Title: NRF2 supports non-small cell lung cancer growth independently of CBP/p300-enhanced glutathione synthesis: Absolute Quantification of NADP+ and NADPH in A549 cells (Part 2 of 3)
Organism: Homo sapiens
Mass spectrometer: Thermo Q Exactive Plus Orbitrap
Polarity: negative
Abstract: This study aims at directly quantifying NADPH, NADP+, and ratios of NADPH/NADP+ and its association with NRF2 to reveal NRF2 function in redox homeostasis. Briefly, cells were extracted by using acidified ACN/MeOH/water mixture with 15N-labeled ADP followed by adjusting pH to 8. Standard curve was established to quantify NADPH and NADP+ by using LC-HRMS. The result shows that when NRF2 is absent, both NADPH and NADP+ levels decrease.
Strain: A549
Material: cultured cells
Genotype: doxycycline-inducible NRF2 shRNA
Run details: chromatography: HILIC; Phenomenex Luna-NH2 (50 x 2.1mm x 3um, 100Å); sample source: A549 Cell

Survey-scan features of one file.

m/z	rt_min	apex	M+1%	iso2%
224.819	1.15	3.6e5	-	-
168.858	1.15	3.5e5	-	-
212.840	1.15	3.0e5	-	-
270.798	1.15	2.8e5	-	-
287.912	1.15	2.4e5	-	-
242.790	1.15	2.3e5	-	-
298.752	1.15	2.1e5	-	-
288.769	1.15	1.5e5	-	-
316.723	1.15	1.5e5	-	-
264.781	1.15	1.3e5	-	-
358.708	1.15	1.3e5	-	-
268.902	1.15	1.3e5	-	-
210.939	1.15	1.2e5	-	-
237.005	1.15	1.1e5	-	-
304.743	1.15	1.0e5	-	-
258.764	1.15	1.0e5	-	-
272.795	1.15	9.6e4	-	-
314.726	1.15	8.8e4	-	-
310.902	1.15	8.3e4	-	-
356.711	1.15	8.2e4	-	-
348.953	1.15	8.2e4	-	-
400.693	1.15	7.6e4	-	-
374.682	1.15	7.3e4	-	-
142.976	1.16	8.6e5	-	-
199.038	1.16	3.7e5	-	-
228.813	1.16	2.7e5	-	-
280.755	1.16	1.4e5	-	-
173.057	1.16	8.2e4	-	-
152.884	1.17	1.4e6	-	-
170.855	1.17	1.4e5	-	-
150.887	1.18	1.5e6	-	-
135.030	1.18	1.1e6	-	-
182.835	1.18	1.8e5	-	-
244.788	1.18	1.3e5	-	-
186.829	1.18	9.2e4	-	-
211.028	1.18	7.7e4	-	-
208.820	1.18	7.4e4	-	-
166.861	1.18	3.0e5	-	-
269.979	1.18	2.7e5	-	-
220.799	1.18	2.1e5	-	-
272.972	1.18	9.3e4	-	-
112.896	1.20	1.1e6	-	-
154.881	1.20	5.2e5	-	-
271.975	1.20	1.1e5	-	-
114.894	1.20	1.0e5	-	-
245.043	1.20	2.5e5	-	-
184.832	1.20	1.9e5	-	-
134.895	1.21	5.6e5	-	-
112.986	1.21	8.5e5	-	-
392.960	1.21	2.4e5	26	-
391.964	1.21	1.2e5	-	-
94.922	1.23	2.0e5	-	-
70.946	1.23	1.7e5	-	-
142.973	1.23	1.4e5	-	-
87.973	1.23	1.2e5	-	-
226.969	1.24	3.3e5	-	-
222.797	1.24	1.2e5	-	-
195.976	1.24	1.1e5	-	-
298.990	1.24	8.5e4	-	-
108.898	1.24	7.6e4	-	-
148.864	1.24	1.7e6	-	-
202.829	1.25	3.6e5	-	-
150.861	1.25	2.1e5	-	-
211.009	1.25	8.5e4	-	-
304.946	1.26	2.2e5	-	-
140.976	1.26	1.5e5	-	-
487.284	1.26	9.0e4	-	-
72.943	1.26	9.0e4	-	-
233.048	1.27	2.4e5	9	-
302.928	1.27	1.4e5	-	-
89.970	1.28	8.2e4	-	-
134.895	1.30	5.2e5	-	-
172.081	1.30	1.8e5	-	-
218.802	1.30	1.5e5	-	-
236.929	1.30	9.6e4	-	-
440.873	1.30	8.8e4	-	-
315.905	1.30	8.2e4	-	-
174.957	1.31	4.0e5	-	-
75.009	1.31	2.6e5	-	-
204.826	1.31	5.0e5	-	-
314.906	1.31	5.0e5	-	-
164.928	1.31	4.9e5	-	-
206.823	1.31	2.5e5	-	-
166.925	1.31	1.5e5	-	-
335.902	1.31	1.3e5	-	-
156.896	1.32	3.8e5	-	-
338.895	1.32	7.8e4	-	-
308.099	1.33	2.1e5	-	-
154.899	1.34	5.9e5	-	-
336.899	1.34	4.6e5	25	-
276.761	1.34	1.2e5	-	-
316.981	1.34	1.1e5	-	-
396.865	1.34	7.5e4	-	-
130.890	1.34	9.9e5	-	-
212.928	1.35	4.1e5	-	-
262.784	1.35	2.1e5	-	-
260.787	1.35	1.3e5	-	-
257.820	1.35	8.8e4	-	-
286.912	1.35	1.3e6	-	-
209.934	1.35	1.2e6	10	36
